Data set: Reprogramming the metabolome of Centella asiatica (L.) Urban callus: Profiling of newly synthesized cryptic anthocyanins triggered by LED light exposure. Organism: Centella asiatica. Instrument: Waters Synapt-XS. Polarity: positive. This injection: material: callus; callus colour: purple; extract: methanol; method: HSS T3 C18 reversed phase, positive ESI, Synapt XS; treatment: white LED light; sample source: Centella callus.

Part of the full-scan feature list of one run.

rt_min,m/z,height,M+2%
13.08,319.250,2.4e2,-
13.09,187.141,4.1e2,-
13.09,174.142,3.2e2,-
13.09,166.111,2.6e2,-
13.09,354.311,4.6e2,-
13.10,337.260,2.6e2,-
13.10,229.164,3.1e2,-
13.12,396.278,3.2e2,-
13.13,282.301,6.7e2,-
13.13,301.312,2.5e2,-
13.13,199.192,2.3e2,-
13.15,194.133,2.5e2,-
13.16,224.148,3.3e2,-
13.17,337.263,2.2e2,-
13.17,280.119,2.9e2,-
13.17,319.250,2.8e2,-
13.17,230.162,2.5e2,-
13.17,158.110,2.2e2,-
13.17,199.197,2.5e2,-
13.18,242.304,3.0e2,-
13.18,248.188,3.8e2,-
13.19,333.227,2.4e2,-
13.20,295.250,6.4e2,-
13.20,224.143,3.8e2,-
13.20,187.142,3.3e2,-
13.20,174.144,3.0e2,-
13.20,277.238,2.2e2,-
13.21,296.254,2.2e2,-
13.22,330.287,3.7e2,-
13.23,343.325,3.2e2,-
13.23,342.130,2.5e2,-
13.23,174.141,2.3e2,-
13.23,343.341,2.8e2,-
13.24,229.159,2.7e2,-
13.24,199.196,2.5e2,-
13.24,337.261,2.2e2,-
13.24,354.313,4.8e2,-
13.24,224.147,4.0e2,-
13.24,280.116,3.0e2,-
13.25,166.113,2.5e2,-
13.25,431.289,2.2e2,-
13.27,230.157,2.5e2,-
13.28,242.301,2.4e2,-
13.28,199.201,2.2e2,-
13.29,229.159,3.2e2,-
13.29,194.133,2.3e2,-
13.30,471.286,5.4e2,-
13.30,187.140,3.8e2,-
13.31,471.279,4.5e2,-
13.31,338.301,2.4e2,-
13.31,158.109,2.4e2,-
13.32,284.316,4.8e2,-
13.32,359.283,2.4e2,-
13.32,194.132,2.3e2,-
13.32,354.313,5.2e2,-
13.34,170.110,2.5e2,-
13.34,337.299,7.5e2,-
13.34,248.187,3.8e2,-
13.35,229.162,3.3e2,-
13.35,394.313,2.7e2,-
13.35,297.264,2.2e2,-
13.36,377.289,3.7e2,-
13.36,280.114,2.8e2,-
13.36,337.256,2.3e2,-
13.36,342.127,2.2e2,-
13.36,174.142,3.2e2,-
13.37,194.131,2.4e2,-
13.37,449.301,6.0e2,-
13.38,280.118,2.8e2,-
13.39,248.187,3.6e2,-
13.40,431.291,2.4e2,-
13.40,187.142,3.9e2,-
13.41,354.305,4.4e2,-
13.44,335.244,5.4e2,-
13.46,295.247,2.5e2,-
13.46,337.258,2.3e2,-
13.47,423.234,5.2e2,-
13.48,423.225,3.3e2,-
13.48,280.117,3.2e2,-
13.48,230.158,2.9e2,-
13.49,268.285,4.1e2,-
13.49,166.110,3.1e2,-
13.50,187.141,3.7e2,-
13.50,297.267,2.4e2,-
13.51,471.285,3.3e2,-
13.51,217.129,2.3e2,-
13.52,174.144,2.7e2,-
13.52,225.156,2.5e2,-
13.52,267.290,2.7e2,-
13.52,229.158,3.2e2,-
13.53,165.127,4.4e2,-
13.53,280.119,4.0e2,-
13.53,187.138,2.5e2,-
13.57,248.188,4.3e2,-
13.57,457.434,5.2e2,-
13.57,242.142,2.9e2,-
13.57,248.191,3.4e2,-
13.57,297.265,2.8e2,-
13.58,281.267,2.1e2,-
13.58,229.160,3.5e2,-
